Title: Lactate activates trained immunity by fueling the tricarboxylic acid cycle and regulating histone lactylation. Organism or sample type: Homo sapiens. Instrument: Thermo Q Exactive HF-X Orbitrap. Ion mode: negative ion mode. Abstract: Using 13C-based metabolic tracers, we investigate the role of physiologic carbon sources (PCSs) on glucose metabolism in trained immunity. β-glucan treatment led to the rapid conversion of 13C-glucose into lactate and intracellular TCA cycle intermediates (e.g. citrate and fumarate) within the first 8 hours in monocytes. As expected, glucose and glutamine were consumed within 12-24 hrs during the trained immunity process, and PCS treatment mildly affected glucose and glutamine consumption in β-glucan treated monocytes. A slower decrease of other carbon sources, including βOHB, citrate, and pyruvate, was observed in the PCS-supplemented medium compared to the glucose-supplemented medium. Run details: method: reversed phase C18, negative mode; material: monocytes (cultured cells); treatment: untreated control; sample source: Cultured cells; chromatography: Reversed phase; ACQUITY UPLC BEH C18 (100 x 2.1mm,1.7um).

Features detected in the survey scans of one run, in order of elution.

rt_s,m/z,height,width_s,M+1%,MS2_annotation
41,172.0023,1.2e5,6,-,
41,277.1045,1.1e5,4,-,
41,281.0372,1.0e5,9,-,
41,310.0627,9.9e4,8,-,
41,336.0264,9.3e4,6,-,
41,216.0283,8.2e4,4,-,
41,161.0461,8.0e4,10,-,
41,164.0393,7.7e4,4,-,
42,384.9966,5.8e5,9,-,C8H11N4O10P2-
42,222.0987,5.2e5,5,-,
42,156.0284,4.4e5,8,-,
42,266.0374,4.0e5,8,-,
42,312.1307,3.4e5,5,-,
42,257.0651,3.4e5,5,-,
42,215.0541,2.4e5,5,-,
42,166.0185,2.3e5,6,-,
42,343.9445,2.1e5,8,-,
42,359.9183,1.9e5,8,-,
42,171.0280,1.7e5,5,-,
42,209.0671,1.5e5,8,-,
42,220.0285,1.4e5,6,-,
42,387.1153,1.4e5,6,-,
42,222.0500,1.3e5,7,-,
42,270.9007,1.3e5,8,-,
42,196.0290,1.2e5,10,-,
42,341.1098,1.1e5,5,-,
42,308.9614,1.1e5,8,-,
42,217.0833,1.1e5,8,-,
42,286.8747,1.0e5,8,-,
42,288.0837,1.0e5,8,-,
42,273.0385,9.2e4,10,-,
42,182.0441,8.9e4,5,-,
42,375.8923,7.6e4,6,-,
42,240.0551,7.6e4,5,-,
42,199.0247,7.1e4,5,-,
42,160.0621,6.9e4,9,-,
42,233.0783,6.7e4,8,-,
42,324.9354,6.7e4,8,-,
42,304.0783,6.6e4,10,-,
42,254.9061,6.4e4,8,-,
44,151.0267,8.7e6,5,6,
44,267.0738,5.3e6,9,11,
44,264.9348,7.6e5,8,-,
44,180.0672,6.5e5,5,20,
44,280.9088,6.2e5,7,-,
44,335.0617,5.5e5,5,-,
44,180.9736,5.3e5,8,-,
44,248.9609,5.2e5,7,-,
44,351.0357,4.9e5,5,-,
44,219.0140,4.4e5,5,-,
44,243.0626,3.9e5,7,-,
44,196.9475,3.9e5,8,-,
44,348.8966,3.6e5,7,-,
44,332.9227,2.6e5,7,-,
44,364.8706,2.6e5,7,-,
44,296.8829,2.4e5,7,-,
44,234.9880,2.0e5,5,-,
44,213.0862,1.4e5,10,-,
44,152.0237,1.3e5,5,-,
44,264.0284,1.3e5,5,-,
44,223.0341,1.3e5,7,-,
44,212.9214,1.2e5,7,-,
44,248.0544,1.2e5,5,-,
44,298.0236,1.2e5,11,-,
44,316.9486,1.0e5,7,-,
44,229.0600,7.9e4,10,-,
44,282.9069,7.7e4,7,-,
44,298.0030,7.0e4,11,-,
44,380.8445,6.8e4,7,-,
44,268.0713,6.8e4,5,-,
44,263.0402,6.3e4,5,-,
44,242.0794,6.0e4,10,-,
46,218.1038,4.6e5,6,-,pantothenic acid; C9H17NO5 [M-H]-
48,173.1049,3.9e5,12,7,Arginine; C6H14N4O2 [M-H]-
48,158.9790,1.4e5,9,3,
49,190.9290,1.1e5,9,-,
49,282.1562,7.3e4,6,-,
49,317.1395,6.0e4,6,-,
52,333.0947,8.2e4,3,13,
52,178.0184,3.1e5,4,-,C5H8NO4S-
52,190.9289,1.1e5,5,-,
53,218.1037,3.9e5,4,-,pantothenic acid; C9H17NO5 [M-H]-
54,174.9566,1.2e5,11,-,
56,151.0266,4.7e6,3,-,
57,167.0215,6.4e4,6,-,
58,174.9566,1.2e5,5,-,
58,190.9289,1.1e5,14,-,
58,181.9956,6.5e4,8,-,
60,210.0082,1.1e5,3,6,
61,151.0266,9.1e6,6,-,
61,346.0566,1.8e5,4,10,C10H13N5O7P-
61,370.1376,1.1e5,12,15,
62,199.0252,2.5e5,5,9,C8H7O6-
62,242.0786,3.3e5,4,9,
62,288.0841,6.3e4,5,13,
63,180.0671,8.6e5,6,9,Tyrosine; C9H11NO3 [M-H]-
64,283.0687,6.2e4,4,9,
64,218.1037,1.1e6,13,-,pantothenic acid; C9H17NO5 [M-H]-
65,151.0266,1.3e7,8,6,
65,152.0236,2.1e5,10,5,
65,325.0422,7.7e4,11,-,
65,303.0601,7.4e4,9,13,
67,151.0229,1.6e5,6,4,
67,372.0627,9.5e4,12,14,
67,386.0784,6.8e4,11,12,
68,151.0302,9.2e4,8,-,
69,234.0445,2.0e5,8,-,C8H12NO5S-
69,181.0511,7.5e4,8,-,
71,219.1071,1.2e5,14,-,
72,151.0267,2.9e6,2,-,
73,243.0625,7.4e5,7,10,
73,279.0393,4.5e5,7,10,
73,234.0445,3.9e5,6,9,C8H12NO5S-
73,306.0585,2.4e5,7,10,
73,289.0682,1.4e5,7,12,
73,174.9565,1.2e5,16,-,
75,151.0266,1.3e6,4,-,
75,220.0288,6.3e5,10,7,C7H10NO5S-
77,190.9289,1.1e5,9,-,
78,281.0994,7.2e4,22,-,
79,218.1038,1.4e6,11,-,pantothenic acid; C9H17NO5 [M-H]-
82,220.0288,1.4e5,4,-,C7H10NO5S-
83,172.9584,1.5e5,9,-,
83,190.9289,1.3e5,4,-,
84,218.1038,1.6e6,4,-,pantothenic acid; C9H17NO5 [M-H]-
84,172.9584,1.4e5,3,-,
87,210.0446,5.6e5,17,7,C6H12NO5S-
88,322.0778,9.8e4,10,8,
89,218.1038,2.3e6,5,10,pantothenic acid; C9H17NO5 [M-H]-
89,190.9290,1.2e5,5,-,
94,190.9290,1.2e5,13,3,
94,172.9584,1.8e5,8,-,
102,240.8712,9.0e4,42,-,
102,238.8705,5.9e4,21,-,
103,172.9584,1.9e5,8,-,
104,190.9289,1.1e5,11,-,
105,172.9583,1.8e5,4,-,
108,172.9583,1.7e5,4,-,
109,208.9352,6.3e4,2,-,
111,208.9350,7.5e4,6,-,
113,303.0507,2.0e5,17,10,
113,325.1082,7.9e4,47,-,C11H21N2O7S-
114,172.9584,1.6e5,3,-,
115,330.0698,8.1e4,9,12,
116,172.9584,1.9e5,2,-,
116,190.9289,1.1e5,7,-,
117,160.8974,9.9e4,10,3,
118,172.9584,1.7e5,5,-,
121,162.8945,9.3e4,2,3,
122,267.0738,5.6e6,13,11,
122,268.0711,7.3e4,13,-,
125,162.8945,6.0e4,2,-,
127,303.0508,1.4e5,6,10,
128,204.0340,6.2e4,4,-,
129,236.0602,1.2e5,5,-,C8H14NO5S-
131,282.0848,1.8e5,7,11,Guanosine; C10H13N5O5 [M-H]-
131,236.0602,1.4e5,6,9,C8H14NO5S-
131,208.9350,6.0e4,20,-,
133,172.9584,2.0e5,15,-,
134,204.0340,9.8e4,6,8,
135,237.0919,1.2e5,6,-,C8H17N2O4S-
137,190.9289,1.1e5,28,-,
137,204.0340,8.0e4,3,-,
137,238.8705,7.1e4,20,-,
139,174.9566,1.3e5,74,-,
141,204.0340,8.7e4,7,-,
142,174.0235,2.0e5,5,7,
142,237.0919,1.9e5,8,-,C8H17N2O4S-
143,325.1082,6.7e5,5,13,
145,190.0548,1.9e5,6,7,C7H13NO3S [M-H]-
146,309.1132,1.3e5,5,12,C11H21N2O6S-
147,230.0132,6.6e4,8,10,
148,238.8704,7.1e4,5,-,
148,234.8726,6.2e4,31,-,
148,283.0688,2.6e5,14,-,
148,174.0235,1.7e5,4,-,
148,237.0919,1.5e5,7,-,C8H17N2O4S-
148,204.0340,8.1e4,8,-,
148,268.0500,6.8e4,3,9,
150,164.0722,1.9e6,6,-,C9H11NO2 [M-H]-
150,268.0500,7.7e4,3,8,
152,188.9868,6.7e4,8,6,
152,164.0722,2.5e6,2,10,C9H11NO2 [M-H]-
152,173.1023,1.5e5,10,-,
156,283.0689,1.3e6,4,10,
156,383.1152,1.4e5,4,15,S-adenosylhomocysteine; C14H20N6O5S [M-H]-
157,172.9584,1.5e5,7,-,
158,237.8716,6.8e4,152,-,
158,240.8712,1.1e5,83,-,
159,172.9584,1.5e5,3,-,
160,238.8705,7.4e4,57,2,
160,234.0446,7.0e4,4,-,
161,172.9584,1.4e5,2,-,
162,234.0446,1.0e5,3,-,
162,187.0981,8.9e4,5,10,
162,170.0828,7.1e4,6,9,
164,234.8726,6.4e4,55,-,
164,252.0551,2.9e5,7,8,C8H14NO6S-
164,172.9584,1.4e5,7,-,
164,234.0446,1.1e5,3,-,
164,190.9290,1.0e5,20,-,
166,202.0548,6.1e4,3,-,
169,277.0602,9.8e4,4,9,
169,241.0834,7.4e4,4,14,
169,287.0890,6.3e4,4,12,
170,234.0446,1.4e5,3,-,
171,341.0855,2.1e5,4,11,C11H21N2O6S2-
171,234.0446,1.6e5,2,8,
171,202.0548,8.2e4,6,8,
172,190.9289,1.0e5,3,-,
174,174.9566,1.3e5,36,-,
175,206.0860,1.0e5,7,10,C8H16NO3S-
175,172.9919,1.7e6,5,6,C6H6O4S [M-H]-
175,178.0514,1.6e5,3,-,C9H9NO3 [M-H]-
175,190.9289,1.0e5,2,-,
176,182.0464,7.0e4,2,-,
176,172.9919,1.7e6,3,7,C6H6O4S [M-H]-
176,190.9289,9.7e4,3,-,
178,178.0514,1.9e5,4,9,C9H9NO3 [M-H]-
179,209.9904,2.0e5,7,6,C5H8NO4S2-
179,190.9290,1.0e5,5,-,
179,312.0956,8.4e4,4,10,
180,182.0464,1.2e5,5,8,
180,208.1144,8.2e4,2,-,
181,202.0184,1.9e6,7,8,C7H8NO4S-
181,322.9505,2.9e5,6,-,
181,324.9475,2.8e5,6,-,
181,203.0830,1.4e5,1,-,
181,326.9445,8.8e4,6,9,
182,151.0266,8.5e4,13,6,
183,208.1144,1.0e5,4,12,
184,231.0448,7.1e4,6,7,
186,203.0831,1.1e6,6,12,Tryptophan; C11H12N2O2 [M-H]-
187,212.0027,1.2e6,7,9,Indoxyl sulfate; C8H7NO4S [M-H]-
187,174.9566,1.2e5,2,-,
190,190.9290,9.3e4,4,-,
193,172.9584,1.1e5,2,-,
196,172.9584,9.5e4,3,-,
200,190.9290,1.0e5,11,-,
201,192.0671,7.1e4,2,-,C10H10NO3-
202,174.9566,1.4e5,216,-,
203,192.0671,2.4e5,2,-,C10H10NO3-
204,192.0671,2.6e5,3,11,C10H10NO3-
204,263.1041,6.5e4,4,14,
206,188.0392,3.8e5,5,8,C7H10NO3S-
206,172.9584,8.5e4,4,-,
209,172.9583,8.2e4,4,-,
209,238.8704,6.8e4,8,-,
214,243.0447,2.9e5,2,10,
216,238.8704,6.1e4,3,-,
217,229.1561,8.1e4,4,13,
218,172.9583,7.7e4,6,-,
219,240.9113,6.2e4,38,3,
221,240.8712,8.9e4,44,-,
221,238.8704,6.5e4,9,-,
221,184.0983,1.6e5,4,9,C9H14NO3-
221,234.8725,6.0e4,17,-,
222,290.0344,1.6e5,4,11,C10H12NO7S-
223,218.0496,6.6e4,2,-,
227,172.9583,6.5e4,2,-,
229,187.1172,9.5e4,3,9,
229,172.9583,6.5e4,3,-,
230,184.0983,3.1e5,4,9,C9H14NO3-
230,202.1089,1.3e5,3,-,C9H16NO4-
232,202.1089,1.7e5,3,9,C9H16NO4-
232,172.9584,6.8e4,4,-,
236,172.9583,6.3e4,2,-,
239,278.0708,2.5e5,3,10,C10H16NO6S-
240,172.9584,6.4e4,26,-,
243,218.0827,6.2e4,1,-,C12H12NO3-
244,226.8750,2.8e5,3,2,
244,230.8689,8.9e4,3,2,
245,218.0827,2.7e5,4,13,C12H12NO3-
249,187.0075,1.3e6,2,9,
249,236.0932,1.4e5,3,12,N-lactoyl-phenylalanine; C12H15NO4 [M-H]-
249,244.0652,6.1e4,3,10,
253,162.8396,6.5e4,5,-,
257,168.9899,2.9e5,3,3,
257,212.9797,1.1e5,3,4,
260,190.9290,9.8e4,6,-,
260,240.8712,6.5e4,69,-,
261,342.0886,1.9e5,3,13,C12H16N5O5S-
261,332.0597,7.0e4,3,11,
262,162.8396,6.9e4,9,-,
262,222.0810,6.8e4,2,-,
262,160.8426,6.6e4,2,-,
263,190.9290,9.6e4,2,-,
265,160.8426,6.9e4,5,-,
266,190.9290,1.0e5,15,-,
268,162.8396,7.5e4,5,-,
268,160.8426,8.1e4,7,-,
270,202.0548,5.2e5,3,9,C8H12NO3S-
270,236.0966,2.4e5,3,9,C9H18NO4S-
275,255.0892,2.2e5,3,14,C13H11N4O2-
275,375.1320,1.6e5,3,13,Riboflavin; C17H20N4O6 [M-H]-
275,160.8426,1.0e5,7,-,
275,162.8396,9.5e4,13,-,
282,189.1138,8.1e4,3,10,
284,160.8426,8.4e4,6,-,
285,162.8396,8.2e4,4,-,
287,199.0075,2.8e5,3,9,C8H7O4S-
287,160.8426,9.2e4,6,-,
292,160.8426,9.8e4,5,-,
292,162.8396,9.7e4,6,-,
292,190.9290,9.5e4,54,-,
296,160.8426,1.0e5,4,-,
296,162.8396,1.0e5,4,-,
300,160.8426,1.1e5,3,3,
301,162.8396,1.1e5,2,-,
303,160.8426,1.1e5,3,-,
308,162.8396,1.1e5,6,-,
308,160.8426,1.2e5,8,-,
309,159.1032,1.9e5,3,9,
312,201.0232,2.3e5,3,8,C8H9O4S-
312,356.2200,1.9e5,3,16,
313,160.8426,1.1e5,4,-,
316,160.8426,9.7e4,2,-,
318,160.8426,8.7e4,2,-,
319,160.8426,9.7e4,8,-,
319,321.0446,6.7e4,3,16,
321,162.8396,8.6e4,3,-,
325,169.0875,1.2e5,2,10,C9H13O3-
325,160.8426,8.7e4,3,-,
325,162.8396,8.6e4,4,-,
333,160.8426,9.0e4,8,-,
339,162.8396,1.0e5,10,-,
340,162.8396,9.3e4,2,-,
340,160.8426,9.3e4,8,-,
341,258.0809,7.8e4,6,12,
343,162.8396,8.9e4,3,-,
345,190.9290,8.6e4,6,-,
348,160.8426,1.1e5,5,-,
348,162.8396,9.8e4,6,-,
353,162.8396,9.9e4,4,-,
355,162.8396,9.5e4,4,-,
356,160.8426,1.1e5,5,-,
358,190.9290,8.6e4,13,-,
359,160.8426,1.0e5,7,-,
359,162.8396,1.0e5,4,-,
365,160.8426,9.8e4,2,-,
367,190.9290,8.2e4,11,-,
370,160.8426,1.0e5,5,-,
371,162.8396,9.5e4,19,-,
374,160.8426,9.0e4,2,-,
375,190.9289,7.8e4,17,-,
375,160.8426,9.8e4,4,-,
378,160.8428,8.2e4,2,-,
380,369.2291,7.6e4,14,22,
383,160.8426,8.9e4,2,-,
384,221.0823,3.7e5,4,13,C12H13O4-
386,162.8396,9.0e4,2,-,
387,160.8425,9.5e4,4,-,
389,160.8425,9.1e4,3,-,
389,223.0288,6.1e4,3,4,
394,160.8426,9.8e4,5,-,
394,162.8396,9.4e4,11,-,
394,190.9290,7.4e4,9,-,
397,160.8425,9.0e4,4,-,
399,242.1766,3.5e5,4,14,C13H24NO3-
400,190.9289,7.5e4,8,-,
402,232.0441,1.7e5,4,12,
402,160.8425,9.1e4,5,-,
402,162.8396,8.4e4,3,-,
403,227.1293,8.8e4,4,14,
403,185.1188,6.4e4,4,12,
405,162.8396,8.5e4,7,-,
406,174.9566,9.0e4,19,-,
407,160.8428,7.8e4,2,-,
408,190.9290,6.2e4,4,-,
410,160.8428,8.2e4,2,-,
412,209.1188,6.7e4,4,14,
413,162.8396,7.9e4,4,-,
416,190.9289,6.2e4,4,-,
417,162.8396,7.6e4,3,-,
417,160.8426,8.1e4,3,-,
420,162.8396,8.4e4,4,-,
422,190.9290,6.4e4,13,-,
422,187.1344,2.3e5,1,-,C10H19O3-
422,160.8426,9.1e4,6,-,
424,187.1344,5.8e5,2,11,C10H19O3-
424,244.1016,4.1e5,3,13,C11H18NO3S-
424,162.8396,9.4e4,7,-,
425,174.9566,7.7e4,9,-,
425,160.8425,1.0e5,3,-,
425,383.2448,8.6e4,4,21,
425,329.2341,7.2e5,4,19,
430,162.8396,8.8e4,2,-,
432,329.2340,6.5e5,5,20,
432,160.8428,8.4e4,4,-,
433,162.8396,8.8e4,4,-,
434,190.9289,6.3e4,5,-,
435,187.1344,9.0e4,3,10,
435,160.8425,8.6e4,5,-,
436,190.9289,5.9e4,5,3,
436,174.9566,7.4e4,10,-,
436,172.9584,6.5e4,85,-,
437,391.2134,7.2e4,4,22,
438,383.2447,1.2e5,4,24,C21H35O6-
439,353.2341,8.6e4,4,-,
439,162.8396,7.8e4,6,-,
